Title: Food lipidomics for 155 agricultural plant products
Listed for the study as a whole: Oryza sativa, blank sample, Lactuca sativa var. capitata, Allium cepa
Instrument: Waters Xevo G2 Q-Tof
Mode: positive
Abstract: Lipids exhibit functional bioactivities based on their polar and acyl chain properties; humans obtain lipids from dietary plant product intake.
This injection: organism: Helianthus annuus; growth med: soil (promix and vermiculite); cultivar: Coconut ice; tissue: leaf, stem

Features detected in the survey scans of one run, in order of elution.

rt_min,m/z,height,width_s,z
8.13,795.708,5.5e2,3,-
8.13,118.085,5.4e2,1,-
8.13,1069.332,5.0e2,3,1
8.13,689.482,4.7e2,3,-
8.13,535.428,4.2e2,3,-
8.13,782.563,4.0e2,4,-
8.13,1151.949,3.9e2,3,-
8.13,129.105,3.8e2,9,-
8.13,772.524,3.6e2,4,-
8.14,773.518,1.0e3,5,-
8.14,758.560,5.7e2,9,-
8.14,780.554,4.8e2,9,-
8.14,890.550,4.3e2,4,-
8.14,689.501,3.5e2,5,-
8.14,665.631,3.3e2,3,-
8.15,714.499,1.4e3,9,-
8.15,688.488,8.7e2,6,-
8.15,778.532,4.1e2,6,-
8.15,870.766,3.8e2,4,-
8.15,338.340,3.6e2,6,-
8.16,886.755,6.4e2,5,-
8.16,963.840,5.3e2,5,-
8.16,111.092,4.7e2,6,-
8.16,867.680,3.6e2,5,-
8.18,872.553,8.7e2,10,-
8.18,851.712,8.3e2,6,1
8.18,958.825,7.3e2,3,-
8.18,963.626,6.6e2,3,-
8.18,849.751,6.4e2,5,-
8.18,575.500,5.4e2,12,-
8.18,902.786,5.0e2,5,-
8.18,962.844,3.1e2,3,-
8.19,873.647,1.0e3,6,-
8.19,946.800,8.8e2,9,-
8.19,1023.902,6.3e2,5,-
8.19,892.529,3.3e2,11,-
8.19,930.814,3.2e2,9,-
8.20,1002.872,1.1e3,5,1
8.20,712.492,9.5e2,7,-
8.20,944.784,4.4e2,5,-
8.20,171.151,3.9e2,6,-
8.22,886.781,1.3e3,7,-
8.22,928.807,9.1e2,5,-
8.22,958.838,5.2e2,6,1
8.22,960.807,5.0e2,5,-
8.22,894.529,3.9e2,5,-
8.22,956.828,3.8e2,6,-
8.22,903.811,3.1e2,9,-
8.23,716.514,5.8e2,13,-
8.23,873.577,5.5e2,3,-
8.23,974.822,4.4e2,5,-
8.24,872.587,7.5e2,5,-
8.24,129.101,3.5e2,9,-
8.25,190.958,7.2e2,16,-
8.25,712.501,5.8e2,7,-
8.25,713.518,3.4e2,7,-
8.27,688.481,7.8e2,10,-
8.27,125.110,5.3e2,6,-
8.27,1014.855,4.4e2,5,-
8.28,871.557,1.4e3,5,-
8.28,1015.866,7.7e2,6,-
8.28,1028.882,4.3e2,8,-
8.29,796.740,1.3e3,9,1
8.29,797.736,7.4e2,3,-
8.29,167.037,4.9e2,5,-
8.32,921.709,3.3e2,6,-
8.33,904.740,8.1e2,4,1
8.33,927.823,7.8e2,3,-
8.33,207.162,3.8e2,16,-
8.33,1029.888,3.6e2,3,-
8.33,713.498,3.2e2,3,-
8.33,974.813,3.1e2,6,-
8.34,926.835,7.4e2,7,-
8.35,969.817,5.7e2,10,-
8.35,954.813,5.6e2,3,-
8.35,912.805,4.7e2,11,-
8.35,1016.872,3.3e2,5,-
8.36,689.468,5.0e2,6,-
8.36,968.836,9.9e2,9,-
8.36,1014.870,6.8e2,6,-
8.36,1036.907,5.8e2,3,-
8.36,151.125,4.6e2,6,-
8.36,167.033,4.5e2,3,-
8.36,952.833,3.3e2,5,-
8.37,927.807,8.8e2,3,-
8.37,716.530,5.3e2,5,-
8.38,758.568,1.1e3,3,-
8.38,871.567,9.4e2,8,1
8.38,1022.904,3.3e2,4,-
8.40,977.833,1.1e3,3,-
8.40,966.827,5.6e2,4,-
8.40,1064.905,4.5e2,5,1
8.40,759.553,3.8e2,2,-
8.40,1034.858,3.7e2,9,-
8.40,904.757,3.6e2,4,-
8.40,149.029,3.3e2,11,-
8.41,695.469,4.2e2,4,-
8.41,693.440,4.1e2,5,-
8.41,409.373,3.1e2,5,-
8.41,893.551,6.3e2,2,-
8.41,861.771,4.7e2,5,-
8.41,973.877,4.6e2,4,-
8.41,1083.735,4.0e2,3,-
8.41,1202.333,3.5e2,3,-
8.42,749.623,1.4e3,5,1
8.42,1083.711,6.9e2,6,-
8.42,888.790,5.6e2,2,-
8.42,1022.871,4.6e2,2,-
8.42,928.815,3.5e2,2,-
8.42,688.493,7.0e2,10,-
8.42,972.848,6.8e2,1,-
8.42,111.092,5.6e2,2,-
8.42,976.822,5.3e2,6,-
8.42,1085.723,5.0e2,7,-
8.42,997.884,4.7e2,4,-
8.42,834.764,3.8e2,5,-
8.42,896.769,3.6e2,2,-
8.43,997.868,7.5e2,6,-
8.43,862.790,4.9e2,5,-
8.43,894.541,4.7e2,12,-
8.43,977.803,4.6e2,5,-
8.43,689.485,3.4e2,6,-
8.43,673.484,3.1e2,4,-
8.44,714.489,7.2e2,5,-
8.44,893.537,4.5e2,4,-
8.44,976.810,4.5e2,4,-
8.44,782.566,6.4e2,3,-
8.44,713.489,4.4e2,4,-
8.44,118.085,3.4e2,7,-
8.45,149.933,1.0e3,6,-
8.45,190.963,6.5e2,6,-
8.45,834.739,4.8e2,5,-
8.45,927.806,4.6e2,5,-
8.45,855.738,4.2e2,7,-
8.45,870.664,3.2e2,6,-
8.46,964.847,8.8e2,5,-
8.46,877.816,7.6e2,7,-
8.46,869.704,7.0e2,4,1
8.46,979.862,5.3e2,4,-
8.46,863.797,3.1e2,10,-
8.47,965.831,1.2e3,5,-
8.47,537.443,9.0e2,7,-
8.47,919.801,7.2e2,6,-
8.47,811.755,5.5e2,8,-
8.47,392.281,5.2e2,4,-
8.47,950.819,4.5e2,3,-
8.48,918.815,1.1e3,6,1
8.48,721.480,4.4e2,2,-
8.49,688.481,7.1e2,4,-
8.49,782.747,4.6e2,5,-
8.49,852.756,4.6e2,6,-
8.49,904.790,4.4e2,8,-
8.49,967.857,3.1e2,6,-
8.51,810.756,1.1e3,8,-
8.51,966.839,9.0e2,6,-
8.51,965.845,8.3e2,6,-
8.51,715.509,5.2e2,4,-
8.51,695.478,3.8e2,3,-
8.52,756.533,7.6e2,4,-
8.52,673.477,7.3e2,4,-
8.52,170.134,7.0e2,5,-
8.52,128.108,6.5e2,5,-
8.52,950.792,5.9e2,5,-
8.52,946.814,4.0e2,5,-
8.52,930.807,4.0e2,4,-
8.52,338.336,3.4e2,5,-
8.52,837.765,3.3e2,5,-
8.53,879.737,1.1e3,5,1
8.53,917.847,9.2e2,6,-
8.53,944.831,7.5e2,6,-
8.53,895.702,5.8e2,5,-
8.54,714.507,1.3e3,11,-
8.54,686.640,9.8e2,6,1
8.54,708.719,6.5e2,6,-
8.54,575.502,6.3e2,12,-
8.54,932.816,3.2e2,4,-
8.55,851.781,5.8e2,2,-
8.56,780.570,6.6e2,4,-
8.56,879.726,6.6e2,2,-
8.56,990.850,5.7e2,2,-
8.56,903.821,5.6e2,6,-
8.56,834.701,4.6e2,4,-
8.57,721.721,6.9e2,4,-
8.57,945.841,4.0e2,4,1
8.57,925.774,3.5e2,2,-
8.57,704.714,3.3e2,4,-
8.58,149.026,8.5e2,13,-
8.58,872.562,7.5e2,6,-
8.58,697.478,3.9e2,3,-
8.58,942.842,1.1e3,2,-
8.58,125.106,3.7e2,2,-
8.59,871.573,9.4e2,15,-
8.59,836.773,8.8e2,6,-
8.59,188.953,7.2e2,2,-
8.59,1040.907,3.5e2,3,-
8.59,188.962,6.6e2,2,-
8.59,877.783,5.3e2,4,-
8.59,703.733,5.0e2,5,-
8.59,705.632,4.3e2,6,-
8.59,732.641,4.1e2,4,-
8.59,1127.883,3.6e2,3,-
8.60,917.828,8.1e2,2,-
8.60,893.542,6.8e2,7,-
8.60,914.803,5.6e2,6,-
8.60,169.136,5.4e2,2,-
8.60,990.870,4.5e2,4,-
8.60,1030.915,3.7e2,3,-
8.60,713.491,3.5e2,7,-
8.60,714.502,1.2e3,5,1
8.60,537.439,9.4e2,7,-
8.60,719.464,3.1e2,7,-
8.61,690.628,9.0e2,4,-
8.61,710.672,5.2e2,5,-
8.61,721.745,4.8e2,7,-
8.61,970.825,4.8e2,4,-
8.62,190.957,8.1e2,19,-
8.62,876.762,6.4e2,5,-
8.62,974.832,4.0e2,3,-
8.62,862.798,3.9e2,5,-
8.62,895.548,3.6e2,4,-
8.63,905.752,1.0e3,6,1
8.63,695.461,6.3e2,3,-
8.64,708.719,1.0e3,2,-
8.64,942.876,6.9e2,4,-
8.64,695.455,5.0e2,5,-
8.65,188.958,8.6e2,5,-
8.65,1016.883,6.7e2,6,-
8.65,697.476,5.8e2,5,-
8.65,914.823,5.5e2,5,-
8.65,710.680,5.3e2,3,1
8.65,169.134,4.3e2,5,-
8.65,929.810,3.9e2,5,-
8.66,690.618,1.2e3,8,-
8.66,395.370,7.6e2,3,-
8.66,712.481,6.3e2,4,-
8.66,691.608,5.8e2,6,-
8.66,864.786,3.2e2,6,-
8.67,129.100,3.8e2,3,-
8.67,970.853,3.6e2,5,1
8.68,800.754,1.3e3,6,-
8.68,279.164,3.2e2,2,-
8.69,928.837,1.0e3,4,1
8.69,1062.906,3.2e2,3,-
8.70,967.852,5.5e2,5,-
8.70,171.149,4.0e2,4,-
8.71,691.622,6.8e2,2,-
8.71,967.837,6.2e2,3,-
8.71,801.750,5.6e2,2,-
8.71,712.688,3.4e2,4,-
8.71,170.127,1.2e3,2,-
8.71,338.344,3.6e2,6,-
8.71,696.460,3.4e2,5,-
8.71,941.849,6.0e2,2,-
8.71,894.539,5.7e2,3,-
8.72,825.781,1.1e3,4,1
8.72,888.799,3.7e2,5,-
8.72,780.560,3.2e2,4,-
8.72,781.577,3.2e2,1,-
8.72,825.762,1.3e3,4,-
8.72,938.825,9.7e2,2,-
8.72,716.527,6.7e2,3,-
8.72,692.522,5.1e2,3,-
8.73,691.505,8.4e2,4,-
8.73,939.808,7.4e2,2,1
8.73,866.802,3.4e2,2,-
8.73,907.521,3.3e2,2,-
8.73,871.578,1.1e3,10,-
8.73,888.811,7.4e2,3,1
8.73,902.822,4.8e2,2,-
8.73,125.106,3.8e2,11,-
8.73,865.787,3.4e2,2,-
8.74,170.129,1.3e3,18,-
8.74,939.825,7.6e2,4,1
8.74,780.544,3.7e2,3,-
8.74,1061.897,7.0e2,2,-
8.74,867.816,3.9e2,1,-
8.74,748.607,3.5e2,2,-
8.75,756.544,4.0e2,4,-
8.75,575.509,4.1e2,5,-
8.75,710.463,4.1e2,2,-
8.75,338.350,3.8e2,2,-
8.75,747.617,3.5e2,2,-
8.75,1111.724,3.1e2,2,-
8.75,964.827,7.1e2,3,-
8.75,715.512,6.4e2,10,-
8.75,1005.834,5.0e2,2,-
8.75,673.494,3.1e2,4,-
8.76,536.434,1.4e3,6,-
8.76,825.771,1.3e3,2,1
8.76,128.106,4.7e2,2,-
8.76,692.501,3.8e2,2,-
8.76,1002.843,3.5e2,2,-
8.77,713.505,4.6e2,1,-
8.77,118.085,4.5e2,1,-
8.77,697.475,4.1e2,3,-
8.77,969.888,3.8e2,5,-
8.77,688.493,7.7e2,6,-
8.77,964.800,7.2e2,2,-
8.77,892.824,4.7e2,1,-
8.78,678.641,4.6e2,3,-
8.78,955.872,3.9e2,3,-
8.78,392.279,3.8e2,2,-
8.78,717.448,3.5e2,2,-
8.78,199.166,3.4e2,2,-
8.78,998.954,3.2e2,2,-
8.78,914.834,3.2e2,6,1
8.78,1043.911,3.1e2,4,-
8.78,872.577,6.9e2,4,-
8.78,997.858,3.5e2,2,1
8.79,1064.912,1.1e3,2,-
8.79,964.835,8.6e2,4,1
8.79,953.832,7.4e2,4,-
8.79,188.956,7.3e2,4,-
8.79,954.851,6.3e2,4,-
8.79,996.874,4.4e2,4,-
8.79,894.834,3.9e2,6,-
8.79,1278.371,4.1e2,3,1
8.79,158.154,3.3e2,4,-
8.80,392.287,4.2e2,4,-
8.80,965.825,4.1e2,2,-
8.81,952.843,8.8e2,3,-
8.81,891.807,5.8e2,5,-
8.81,931.769,5.1e2,4,-
8.82,1042.905,7.9e2,3,-
8.82,892.828,6.4e2,2,-
8.82,894.553,4.7e2,6,-
8.83,409.389,3.4e2,2,-
8.83,678.622,9.0e2,6,1
8.83,952.833,8.2e2,1,-
8.83,1025.897,7.3e2,5,-
8.83,690.609,5.2e2,4,-
8.83,1049.921,4.3e2,5,1
8.83,891.846,3.9e2,1,-
8.83,914.811,3.1e2,2,-
8.84,1113.767,7.5e2,5,1
8.84,383.357,6.0e2,3,-
8.84,171.148,5.6e2,1,-
8.84,713.492,4.6e2,5,-
8.84,575.514,4.3e2,2,-
8.84,931.798,3.9e2,6,-
8.84,1005.861,9.6e2,4,1
8.84,169.129,6.7e2,2,-
8.84,893.547,5.6e2,3,-
8.84,1028.852,5.4e2,3,-
8.84,710.479,4.2e2,5,-
8.84,1051.938,3.2e2,3,-
8.84,792.761,5.8e2,2,-
8.84,854.778,5.2e2,3,-
8.84,881.757,3.9e2,4,-
8.84,1111.717,3.6e2,2,-
8.85,1004.852,8.0e2,3,-
8.85,838.782,5.5e2,1,-
8.85,599.505,5.4e2,2,-
8.85,1111.781,5.0e2,2,-
8.85,170.131,7.0e2,3,-
8.85,967.876,3.4e2,2,-
8.85,696.486,3.2e2,3,-
8.85,1218.380,3.2e2,2,-
8.86,149.931,1.1e3,24,-
8.86,383.371,3.9e2,2,-
8.86,183.146,3.2e2,2,-
8.86,129.101,3.1e2,3,-
8.86,712.493,1.1e3,7,-
8.86,831.775,6.5e2,2,-
8.86,872.570,5.9e2,3,-
8.86,1065.918,5.9e2,3,-
8.87,690.619,1.3e3,5,-
8.87,188.958,6.3e2,2,-
8.87,967.860,5.8e2,1,-
8.87,111.089,4.5e2,2,-
8.87,704.624,3.3e2,5,-
8.87,118.088,3.2e2,3,-
8.87,545.507,9.2e2,5,-
8.87,832.783,5.8e2,2,-
8.87,1004.863,5.7e2,3,-
8.87,167.034,5.6e2,1,-
8.87,853.772,5.4e2,2,-
8.87,575.506,4.2e2,5,-
8.87,396.372,3.2e2,2,-
8.88,391.286,1.4e3,6,-
8.88,691.514,7.7e2,19,-
8.88,715.503,5.9e2,7,-
8.88,546.522,4.1e2,3,-
8.88,537.441,3.9e2,3,-
8.88,691.623,6.8e2,4,-
8.88,690.485,5.7e2,2,-
8.88,750.638,5.2e2,1,-
8.88,1006.867,3.9e2,2,-
8.88,879.645,3.7e2,2,-
8.88,716.526,5.9e2,5,-
8.88,114.090,3.8e2,3,-
8.88,546.514,3.7e2,4,-
8.88,954.866,3.3e2,2,-
8.89,536.430,1.3e3,3,-
8.89,111.093,5.1e2,2,-
8.89,409.382,9.8e2,3,-
8.89,395.370,6.8e2,4,-
8.89,169.136,4.3e2,2,-
8.89,993.891,4.0e2,2,-
8.89,1005.881,3.2e2,2,-
